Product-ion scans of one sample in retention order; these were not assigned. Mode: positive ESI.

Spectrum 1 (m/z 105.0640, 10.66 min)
{"m_z": [79.0474,90.9400,103.0520,105.0630], "abundance": [20,10,18,100]}

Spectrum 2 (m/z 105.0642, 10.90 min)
{"m_z": [79.0462,103.0490,105.0635], "abundance": [15,15,100]}

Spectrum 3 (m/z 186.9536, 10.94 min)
{"m_z": [84.9523,89.9336,101.0151,105.9298,123.9416,128.9471,129.0491,135.9411,142.0086,146.9598,154.9568,159.9641,163.9381,163.9620,172.9112,173.0779,177.9786,181.9482], "abundance": [18,15,11,32,15,34,10,14,11,12,15,15,38,19,10,10,10,100]}

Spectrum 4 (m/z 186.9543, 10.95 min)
{"m_z": [90.9433,105.9271,108.9508,118.9354,128.9431,135.9456,136.9443,145.9578,146.9563,149.9754,153.9476,159.9745,163.9445,170.0726,181.9496,182.9499,183.9486,186.9553], "abundance": [13,20,14,13,18,17,21,13,22,15,14,21,100,17,80,14,19,14]}

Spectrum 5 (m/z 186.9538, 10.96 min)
{"m_z": [90.9428,105.9295,109.0925,113.9606,118.9387,123.9421,128.9455,135.9380,136.9486,141.9914,145.9282,146.9583,159.9649,162.9984,163.1129,163.9381,165.9787,181.9465], "abundance": [24,19,9,17,14,25,30,19,14,10,17,34,9,9,18,44,10,100]}

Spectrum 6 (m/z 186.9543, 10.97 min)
{"m_z": [97.9855,105.9298,118.9389,123.9425,128.9284,136.9510,141.9563,145.9233,146.9524,152.0560,154.9671,159.9677,163.1145,163.9352,164.9692,169.0329,173.0274,181.9458], "abundance": [9,17,20,16,11,23,16,20,10,10,9,24,15,49,10,9,12,100]}

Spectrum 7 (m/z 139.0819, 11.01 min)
{"m_z": [84.0751,92.0532,100.9418,109.0650,111.0510,116.9705,121.0693,127.0329,133.0545,134.0386,139.0823], "abundance": [7,10,8,12,10,17,22,9,11,16,100]}

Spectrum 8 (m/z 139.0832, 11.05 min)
{"m_z": [80.0423,80.9370,93.0448,103.9499,107.0506,109.0684,110.0529,115.9603,116.9391,116.9595,116.9733,121.0346,121.0721,122.0676,139.0818], "abundance": [23,5,9,12,8,8,13,13,11,7,7,10,32,8,100]}

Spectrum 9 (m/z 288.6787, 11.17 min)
{"m_z": [80.9406,81.0366,86.0903,95.0554,110.0670,111.0679,116.0658,143.8788,145.0356,156.1018,175.0946,178.1308,191.0400,206.1279,223.1534,229.1015,251.1484,252.1544], "abundance": [8,6,39,9,100,9,66,8,6,7,8,14,6,7,26,6,34,8]}

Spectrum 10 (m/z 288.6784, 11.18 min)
{"m_z": [83.0521,86.0888,87.0928,110.0658,111.0690,116.0656,117.0689,121.0338,161.1032,178.1326,183.1453,206.1249,211.1450,213.1496,223.1535,224.1543,251.1495,252.1506], "abundance": [7,22,9,100,19,91,6,4,7,18,6,8,5,4,33,6,72,10]}

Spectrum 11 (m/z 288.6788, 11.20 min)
{"m_z": [83.0535,86.0846,110.0658,111.0651,116.0663,122.0661,128.9903,158.9958,164.9814,178.1303,179.1318,192.9814,223.1573,225.1525,248.0247,251.1508,252.1524,253.1520], "abundance": [13,12,100,13,87,10,17,14,11,38,24,12,41,11,18,56,12,12]}

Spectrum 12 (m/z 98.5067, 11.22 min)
{"m_z": [86.9973,88.0178,90.9428,95.0071,96.0043], "abundance": [100,14,19,7,50]}

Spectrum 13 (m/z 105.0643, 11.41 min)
{"m_z": [79.0476,103.0482,105.0636], "abundance": [21,27,100]}

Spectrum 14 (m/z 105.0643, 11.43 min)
{"m_z": [79.0470,99.0246,105.0643], "abundance": [12,6,100]}

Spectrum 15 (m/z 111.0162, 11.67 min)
{"m_z": [86.9969,87.0373,87.9973,96.0025,97.0041,98.0038,99.0093,99.9686,100.0041,105.0092,106.0093,106.9577,107.0079,107.8953,109.0134], "abundance": [35,6,10,100,69,9,14,4,7,16,38,6,6,4,7]}

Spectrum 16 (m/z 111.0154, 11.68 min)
{"m_z": [77.9901,83.0421,86.9974,87.9951,96.0028,97.0028,98.0066,99.0078,99.9389,100.0063,100.9385,105.0104,106.0097,108.0127,109.0111], "abundance": [17,10,83,31,71,100,23,46,7,15,10,26,72,13,13]}

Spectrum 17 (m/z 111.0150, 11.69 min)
{"m_z": [86.9971,89.0270,96.0057,97.0035,97.0804,98.0017,99.0083,105.0053,106.0108], "abundance": [23,5,88,100,13,39,22,10,57]}

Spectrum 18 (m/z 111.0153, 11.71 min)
{"m_z": [77.9905,86.9988,87.9969,96.0040,97.0048,98.0020,101.0068,106.0080,107.0060], "abundance": [7,52,18,40,100,21,10,50,20]}

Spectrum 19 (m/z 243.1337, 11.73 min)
{"m_z": [80.9397,86.0888,110.0732,118.0517,120.0219,122.0883,148.0676,181.0885,182.0974,196.9666,199.1411,217.1348,218.9948,225.1562,228.0887,243.1316], "abundance": [12,10,10,8,9,7,10,7,9,9,8,8,5,6,8,100]}

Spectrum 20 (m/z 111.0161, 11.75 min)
{"m_z": [87.9977,88.9984,96.0053,97.0037,98.0022,101.0091,106.0089,107.0153], "abundance": [51,18,27,100,18,14,95,15]}

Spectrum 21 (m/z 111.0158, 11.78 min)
{"m_z": [86.9976,96.0068,97.0036,98.0021,105.0088,105.8607,106.0107,111.0140], "abundance": [27,8,100,12,9,5,21,7]}

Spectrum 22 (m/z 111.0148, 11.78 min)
{"m_z": [77.9927,78.9912,83.9929,86.9977,87.9985,96.0050,96.9824,97.0035,98.0037,101.0009,105.9796,106.0098,107.0078,111.0138], "abundance": [13,9,8,11,51,12,8,100,33,11,13,26,9,9]}

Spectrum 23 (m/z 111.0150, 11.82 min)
{"m_z": [86.9997,87.9973,88.9957,96.0011,97.0025,98.0028,100.0071,106.0078,107.0072], "abundance": [11,38,11,19,100,43,19,66,34]}

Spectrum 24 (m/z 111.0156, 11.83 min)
{"m_z": [78.9924,86.9954,87.9988,88.9945,95.9996,97.0030,97.9850,97.9997,102.9311,106.0075], "abundance": [24,18,26,41,30,81,10,20,18,100]}

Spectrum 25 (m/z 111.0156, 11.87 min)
{"m_z": [86.9989,87.9986,88.9897,96.0028,97.0054,98.0038,106.0097], "abundance": [12,32,9,11,100,19,67]}

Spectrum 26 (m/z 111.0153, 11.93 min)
{"m_z": [78.9934,86.9968,87.9993,97.0040,97.0466,98.0037,100.0096,101.0542,106.0087,107.0074,109.0071], "abundance": [5,14,15,100,3,6,14,6,36,32,13]}

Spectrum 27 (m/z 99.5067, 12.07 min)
{"m_z": [87.9988,96.9690,97.0033,97.1049], "abundance": [30,9,100,4]}

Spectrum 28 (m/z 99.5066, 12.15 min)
{"m_z": [74.9309,86.9956,88.0000,88.0165,91.8903,92.9425,96.0008,97.0034,97.1075,98.0042], "abundance": [8,29,33,13,11,8,28,100,5,11]}

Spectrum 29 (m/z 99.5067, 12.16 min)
{"m_z": [77.9907,79.0116,86.9977,87.9985,89.0001,96.0036,97.0039,97.9998], "abundance": [31,13,82,86,17,80,100,20]}

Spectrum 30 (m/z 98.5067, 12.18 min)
{"m_z": [87.0001,87.9981,96.0047,96.1271,97.0026], "abundance": [25,13,100,6,25]}

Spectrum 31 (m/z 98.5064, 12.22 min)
{"m_z": [79.0115,86.9985,95.0056,95.9688,96.0023], "abundance": [8,100,10,8,65]}

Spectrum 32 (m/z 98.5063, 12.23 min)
{"m_z": [77.9922,79.9899,85.9952,86.9974,87.0229,89.9380,90.9451,95.0038,96.0035,97.0045], "abundance": [7,5,9,85,7,5,5,2,100,6]}

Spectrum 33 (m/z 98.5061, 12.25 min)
{"m_z": [77.9855,79.0107,82.9884,86.0004,86.9963,88.0155,90.9423,95.0066,95.0166,95.9826,96.0034,97.0024], "abundance": [8,5,5,3,50,4,3,5,6,4,100,8]}

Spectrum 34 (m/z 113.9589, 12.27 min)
{"m_z": [89.9454,90.9413,91.9450,100.9379,108.0059,108.9511,113.9565], "abundance": [9,100,7,13,9,30,61]}

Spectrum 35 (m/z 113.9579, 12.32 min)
{"m_z": [90.8734,90.9407,91.9425,99.0200,99.9989,100.9321,102.9554,108.0071,108.9518,111.9879,113.9572], "abundance": [5,41,6,7,6,12,7,9,32,6,100]}

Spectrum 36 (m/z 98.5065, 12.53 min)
{"m_z": [86.9986,96.0033,97.0046], "abundance": [100,73,11]}

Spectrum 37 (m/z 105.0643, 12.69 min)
{"m_z": [88.0697,90.0157,92.0103,93.0119,105.0652], "abundance": [10,11,11,11,100]}

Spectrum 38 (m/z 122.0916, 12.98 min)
{"m_z": [95.0494,105.0648,106.0710,113.9559,122.0912], "abundance": [5,100,15,5,30]}

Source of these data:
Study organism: Homo sapiens
MS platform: maXis
Sample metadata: method: C18 reverse phase, positive ESI, maXis Impact HD
Data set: HMP cultures full set
Tags: bacteria, cultures, gut
